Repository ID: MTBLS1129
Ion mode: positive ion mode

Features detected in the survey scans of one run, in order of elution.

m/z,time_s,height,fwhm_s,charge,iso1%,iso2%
414.795,636,1.2e4,2,-,-,-
370.749,636,1.1e4,3,-,-,-
369.741,636,1.1e4,3,-,-,-
362.763,636,1.1e4,2,-,-,-
456.758,636,1.1e4,2,-,-,-
382.750,636,1.1e4,2,-,-,-
490.812,636,1.1e4,2,-,-,-
805.072,636,9.9e3,1,-,-,-
758.039,636,9.2e3,1,-,-,-
747.483,636,8.7e3,2,-,-,-
399.977,636,7.7e3,1,-,-,-
692.551,636,7.3e3,1,-,-,-
599.497,636,7.1e3,3,-,-,-
563.538,636,7.1e3,2,-,-,-
868.535,636,7.1e3,2,-,-,-
427.296,636,6.7e3,2,-,-,-
410.758,636,6.2e3,2,-,-,-
561.528,636,6.0e3,2,-,-,-
587.543,636,5.8e3,3,-,-,-
528.303,636,5.3e3,2,-,-,-
415.737,636,4.4e3,3,-,-,-
601.519,637,1.6e4,3,1,39,-
707.539,637,1.6e4,2,-,-,-
476.308,637,1.3e4,3,-,-,-
347.817,637,1.3e4,13,-,-,-
143.980,637,1.2e4,2,-,-,-
421.224,637,1.1e4,2,-,-,-
472.732,637,1.0e4,2,-,-,-
294.833,637,9.0e3,1,-,-,-
589.552,637,8.0e3,3,-,-,-
409.770,637,7.2e3,3,-,-,-
422.227,637,6.6e3,2,-,-,-
360.847,637,6.4e3,3,-,-,-
484.280,637,6.3e3,1,-,-,-
387.773,637,4.9e3,2,-,-,-
100.956,637,1.9e4,3,-,-,-
299.890,637,1.2e4,3,-,-,-
629.542,637,9.7e3,3,-,-,-
335.164,637,9.2e3,2,-,-,-
421.772,637,7.5e3,3,-,-,-
265.900,637,7.4e3,3,-,-,-
485.746,637,6.3e3,1,-,-,-
480.721,637,6.1e3,3,-,-,-
327.201,637,5.5e3,4,-,-,-
278.027,637,5.1e3,4,-,-,-
463.256,637,5.0e3,3,-,-,-
625.514,637,4.5e3,3,-,-,-
631.558,637,3.8e3,2,-,-,-
124.956,637,1.9e4,4,-,-,-
167.985,637,9.4e3,3,-,-,-
303.883,637,9.3e3,7,-,-,-
481.234,637,7.2e3,3,-,-,-
173.928,637,6.1e3,14,-,-,-
200.974,637,4.3e3,3,-,-,-
163.990,638,2.3e4,3,-,-,-
969.416,638,1.5e4,1,1,41,-
946.403,638,1.0e4,1,-,-,-
973.419,638,9.2e3,1,-,-,-
135.991,638,4.6e3,4,-,-,-
238.943,638,1.1e4,2,-,-,-
279.092,638,1.0e4,22,-,-,-
108.961,638,6.6e3,6,-,-,-
266.935,638,6.0e3,3,-,-,-
213.889,638,5.7e3,2,-,-,-
189.112,638,5.5e3,3,-,-,-
296.860,638,4.9e3,3,-,-,-
90.507,638,2.5e4,6,-,-,-
125.082,638,1.5e4,6,-,-,-
133.927,638,1.5e4,3,-,-,-
278.891,638,1.3e4,4,-,-,-
126.971,638,1.2e4,3,-,-,-
197.914,638,1.1e4,3,-,-,-
91.505,638,1.1e4,6,-,-,-
186.955,638,1.1e4,7,-,-,-
163.097,638,9.8e3,6,-,-,-
231.904,638,9.1e3,3,-,-,-
156.988,638,8.9e3,2,-,-,-
231.141,638,8.2e3,3,-,-,-
261.891,638,7.8e3,2,-,-,-
237.862,638,7.7e3,2,-,-,-
129.953,638,7.6e3,40,-,-,-
243.919,638,6.2e3,4,-,-,-
204.888,638,4.8e3,4,-,-,-
166.097,638,4.4e3,2,-,-,-
293.856,638,4.2e3,5,-,-,-
69.994,638,4.2e3,4,-,-,-
247.167,639,2.0e4,5,1,18,-
111.983,639,2.0e4,16,-,-,-
115.962,639,1.9e4,6,-,-,-
258.887,639,1.5e4,32,-,-,-
165.113,639,1.1e4,5,-,-,-
156.984,639,1.0e4,5,-,-,-
149.083,639,8.5e3,5,-,-,-
149.956,639,7.7e3,8,-,-,-
101.950,639,6.4e3,7,-,-,-
201.975,639,6.0e3,5,-,-,-
154.004,639,5.1e3,15,-,-,-
100.509,639,4.4e3,5,-,-,-
132.902,639,4.0e3,5,-,-,-
118.064,639,1.5e4,11,-,-,-
